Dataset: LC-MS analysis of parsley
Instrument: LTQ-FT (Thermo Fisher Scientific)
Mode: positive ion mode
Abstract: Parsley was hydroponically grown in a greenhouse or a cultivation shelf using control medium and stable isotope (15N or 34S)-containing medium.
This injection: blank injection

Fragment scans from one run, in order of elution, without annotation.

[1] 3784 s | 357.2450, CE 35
strong (>30%): 339.2188
medium (5-30%): 321.3491
weak (<5%): 208.9087 245.0880 252.9879 263.2150 269.1810 282.9424 311.0143 315.8797

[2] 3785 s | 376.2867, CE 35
strong (>30%): 341.4007 358.2220 358.9406
medium (5-30%): 135.0680 141.1544 152.8832 154.8517 182.0600 190.8749 201.1512 220.1914 230.9745 267.9939 285.0237 292.2326 311.2004 327.1060 330.1334 331.2912 333.3818 345.9749 356.3813 359.6634 361.0844 367.1267
weak (<5%): 158.9428 209.2332 357.3750

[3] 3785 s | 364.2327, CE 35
strong (>30%): 259.0792 346.1949
medium (5-30%): 123.0800 150.8235 247.7975 266.2189 276.8695 278.9066 299.9326 301.1208 303.9279 317.9488 328.9102 347.0932
weak (<5%): 136.9971 153.1571 165.1713 189.1468 201.9956 204.1256 262.0657 269.0737 273.7444 275.8852 308.2284 312.2118 314.1143 336.3036

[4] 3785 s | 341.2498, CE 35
strong (>30%): 323.2292
weak (<5%): 120.9576 135.0999 146.8901 148.9889 169.0208 183.0487 217.0164 253.1776 295.2089 305.2850

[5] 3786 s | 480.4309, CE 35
strong (>30%): 462.3362 463.2327
medium (5-30%): 141.1345 164.1351 185.0843 195.0215 206.0413 207.0914 214.8449 221.2581 225.2637 305.0115 307.0156 309.1733 311.2638 360.3035 381.0753 389.9869 400.3556 403.6694 406.4660 416.1181 417.2667 418.3290 420.4051 422.3568 426.9248 432.2403

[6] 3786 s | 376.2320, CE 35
strong (>30%): 327.1328 339.9654 358.2715 359.1030
medium (5-30%): 110.9948 138.9886 140.9149 148.9289 169.1030 211.0508 232.0987 242.8146 289.1823 308.9803 313.0370 330.1178 332.0341 340.9888 344.8449 352.7362
weak (<5%): 136.8595 170.9071 213.1366 236.0597 261.2036 278.0630 284.9781 291.9483

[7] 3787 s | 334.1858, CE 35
strong (>30%): 97.0425 111.0501 115.0208 149.0886 167.0118 168.9924 171.0812 226.7500 316.0771 316.9444
medium (5-30%): 100.9852 108.8424 112.9647 122.9659 124.9848 126.9990 137.0733 141.0431 164.9449 179.1777 204.0464 270.9443 288.2191 288.9941 289.9657 291.2770 298.2342 299.0780

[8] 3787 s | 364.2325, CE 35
strong (>30%): 259.2870 346.1347
medium (5-30%): 205.9848 267.2063 269.9586 278.2132 300.8645 323.1801 326.2436 328.0027 328.8719 347.1414
weak (<5%): 109.0622 119.0482 143.0323 147.1179 188.1381 215.9326 218.8815 240.9335 248.2895 275.0847 299.1480 303.2894 305.1494 307.1313 308.3058 336.2513

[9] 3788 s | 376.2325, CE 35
strong (>30%): 340.2144 340.9339 358.3709 359.2661
medium (5-30%): 120.9420 123.1572 126.9825 136.9904 138.8388 169.0942 204.9011 227.0117 231.1990 240.9580 251.1732 287.1832 288.1282 290.2279 293.0972 299.0806 302.3076 315.2516 317.7241 326.6768 333.2515 334.2602 335.0470 356.1922

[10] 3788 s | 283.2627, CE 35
strong (>30%): 265.2164
medium (5-30%): 94.8808 108.9887 121.0581 122.8653 134.9348 149.0280 151.0462 164.9400 169.1061 209.1393 213.0243 225.1008 237.1302 241.9814 267.0811 268.1472
weak (<5%): 80.9240 83.0173 92.9324 107.0545 110.8976 163.0824 176.9904 205.0249 223.0464 241.2186 255.1994

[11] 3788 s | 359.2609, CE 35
strong (>30%): 341.2413
medium (5-30%): 271.2858 313.0833 323.2765 342.2254
weak (<5%): 142.1761 197.2025 217.9612 251.0059 274.9748 282.0002 284.9127 327.0317 327.9023 350.8347

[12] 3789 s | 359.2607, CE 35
strong (>30%): 323.3508 341.1379
medium (5-30%): 211.1412 270.9967 313.1384 315.0889
weak (<5%): 110.0167 113.0228 123.1334 125.1688 175.2223 183.7835 185.1843 200.9942 212.9399 251.1621 254.9357 265.2475 270.0799 289.9474 296.2727 317.2187 324.0498 332.0696 342.2349 343.0960

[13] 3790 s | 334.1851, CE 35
strong (>30%): 96.9981 100.9404 109.0346 111.0867 112.8825 115.0168 123.0332 125.0819 148.8731 155.1670 166.9569 169.0281 170.8817 183.0961 204.0894 285.1496 292.8817 298.2633 299.1207 302.2863 305.1661
medium (5-30%): 120.9841 127.0635 184.9813 186.9301 220.1920 270.9930 312.3349

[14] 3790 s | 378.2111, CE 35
strong (>30%): 360.0974 361.0860
medium (5-30%): 123.0579 185.2368 236.1231 251.1633 258.0461 288.8400 304.1016 315.0010 320.3028 325.1883 331.8599 333.0793 335.1258 336.8535 346.2764 363.3148
weak (<5%): 115.0760 127.1151 147.1091 180.7944 256.8851 271.0193 300.9666 324.3187 351.3333 355.1027

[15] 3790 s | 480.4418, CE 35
strong (>30%): 462.2061 463.2783
medium (5-30%): 143.0848 151.1261 168.9299 177.0343 211.1744 216.9787 240.9070 256.7180 295.0454 304.2167 310.3638 388.3698 399.3546 401.0804 417.0168 419.4619 420.8284 421.4335 422.3450 423.3051 429.2703 435.2882 436.3693 438.1267 444.2121 452.0840

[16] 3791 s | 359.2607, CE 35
strong (>30%): 341.3169
medium (5-30%): 289.3465 313.3667 317.7162 323.3135 340.7106
weak (<5%): 168.9282 211.1782 233.1894 246.9276 271.2794 283.1112 285.2613 296.1917 314.3480 342.3435

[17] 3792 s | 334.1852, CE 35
strong (>30%): 316.2624
medium (5-30%): 96.9345 100.9738 109.0351 111.0644 112.9819 115.0466 124.9524 141.0955 149.0455 166.9984 168.9766 170.9129 195.1154 203.9687 226.8332 257.0350 266.9771 270.9701 285.0972 288.2549 289.0937 292.2635 292.9777 298.7640 301.7556 302.7545 317.1386

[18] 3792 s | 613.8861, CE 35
strong (>30%): 178.0000 269.1413 270.3012 296.1191 315.1750 442.3818 453.1240 465.5573 482.4122 553.2458 558.0740 595.0904
medium (5-30%): 227.0639 228.0702 256.1053 323.2286 339.3205 342.1994 411.4938 444.3560 467.8065 483.0169 567.3056 569.0521 575.2252 595.7213 596.4755 597.2618

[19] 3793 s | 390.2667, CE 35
strong (>30%): 341.2394 372.2597
medium (5-30%): 122.9395 164.9809 168.9942 202.1761 210.8302 222.1511 226.9161 254.2329 289.1697 293.1718 296.8502 327.1568 331.0801 339.0345 354.9206 358.3469 359.2597 361.2124 363.3323 373.2163
weak (<5%): 228.7396 277.2285 284.0533 303.2667 337.1377 378.2945

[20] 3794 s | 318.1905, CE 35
strong (>30%): 300.3198 301.1086
medium (5-30%): 113.0104 156.8660 183.0402 241.1939 243.0299 255.1403 260.0674 268.8352 272.9665 282.9053 287.0248
weak (<5%): 95.1164 97.0779 115.0755 136.8357 140.8864 178.7878 197.0547 202.1657 207.1662 223.0824 239.1654 265.2176 272.0515 277.1547 298.0111

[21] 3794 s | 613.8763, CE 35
strong (>30%): 259.0713 283.8505 296.9634 309.2192 326.1514 340.0908 359.1569 366.9481 381.3002 392.1992 399.0374 425.1521 427.0015 450.7834 459.2830 465.2491 479.2665 482.2006 496.9328 515.3257 517.7363 525.2390 541.4218 551.2034 553.2392 556.5852 561.4780 578.3752

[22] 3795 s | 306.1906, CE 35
strong (>30%): 265.0656 288.0981 288.9071
medium (5-30%): 96.9684 100.9252 113.0106 131.9109 166.9838 180.0849 181.1485 207.0301 211.0806 221.0416 230.0859 246.8128 254.9673 257.0541 260.0136 275.3377 278.2963 282.8312 293.8252
weak (<5%): 147.0285 201.9204 219.9515 228.8986 244.0520 245.0848

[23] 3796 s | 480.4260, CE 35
strong (>30%): 417.3086 461.9134 463.2950
medium (5-30%): 139.1315 159.0743 167.1439 222.1125 286.9548 316.9983 320.3387 325.1226 338.3102 346.0417 348.2824 352.2432 356.7706 375.4481 384.1384 394.2282 406.8596 410.1102 423.3694 424.4206 429.3117 434.1814 444.3787 460.1705 471.0180

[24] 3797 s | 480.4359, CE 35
strong (>30%): 423.3369 444.5091 461.9777 463.1017
medium (5-30%): 171.1289 189.1325 223.8175 237.8969 244.8984 250.2010 252.1829 293.1691 294.2997 337.1578 349.4032 350.1075 368.9557 374.9583 378.2727 379.2855 380.7538 406.2554 420.3195 422.3144 434.3517 436.2835 453.3679 456.7976

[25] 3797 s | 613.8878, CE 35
strong (>30%): 208.1828 263.0740 356.2184 385.4022 441.3789 451.2805 498.3655 513.0735 525.2133 544.2812 553.4648 595.3069
medium (5-30%): 362.7219 371.3002 397.2943 419.9304 423.0994 467.4143 483.1132 518.2513 526.3630 527.6550 539.2841 540.2339 541.9993 555.3099 584.1281 596.2714

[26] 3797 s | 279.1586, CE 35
strong (>30%): 148.9841 204.8532 221.1144 234.8777 261.2213
medium (5-30%): 101.0487 123.1490 147.0981 167.0708 173.1035 190.8785 193.0526 201.1482 203.1651 207.1163 219.0503 233.1663 237.0710 243.2650 252.8778 263.0359
weak (<5%): 95.1306 121.0928 135.0963 181.0344 189.2242 208.8773 236.1412

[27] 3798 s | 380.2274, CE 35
strong (>30%): 362.2893
medium (5-30%): 167.2125 170.9500 237.7899 277.1857 363.3095
weak (<5%): 166.1170 179.1431 186.1612 187.2214 234.1213 266.0808 278.2952 302.3131 308.3653 311.3038 321.2692 322.2626 336.2501 344.3216 345.1396

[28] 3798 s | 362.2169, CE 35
strong (>30%): 313.0182 344.1814 344.9321
medium (5-30%): 112.9998 119.0577 137.0731 139.0768 153.0692 167.1224 179.1407 203.2151 212.2655 220.1454 233.9592 262.1445 275.1463 283.8307 298.2316 299.9984 302.2844 304.3760 305.3347 315.1098 321.3035 325.9850 327.0532 342.3719 348.1859

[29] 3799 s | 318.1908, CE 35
strong (>30%): 301.0864
medium (5-30%): 157.0320 182.9672 240.9669 268.9237 273.1127 276.9442 283.0243 287.2138
weak (<5%): 94.9796 111.1450 154.8406 213.1226 242.9829 254.8267 261.2752 272.0342 276.1993

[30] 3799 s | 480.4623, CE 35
strong (>30%): 462.2133
medium (5-30%): 167.1143 183.1582 268.9077 270.0218 284.2019 285.2995 294.2609 320.3909 338.9934 348.1916 367.6791 379.2862 382.2802 415.0715 419.6729 420.4708 423.3425 439.9787 443.9690 444.8105 445.4251 463.1737 471.6595
weak (<5%): 236.0559 332.3962 417.3364 464.2910
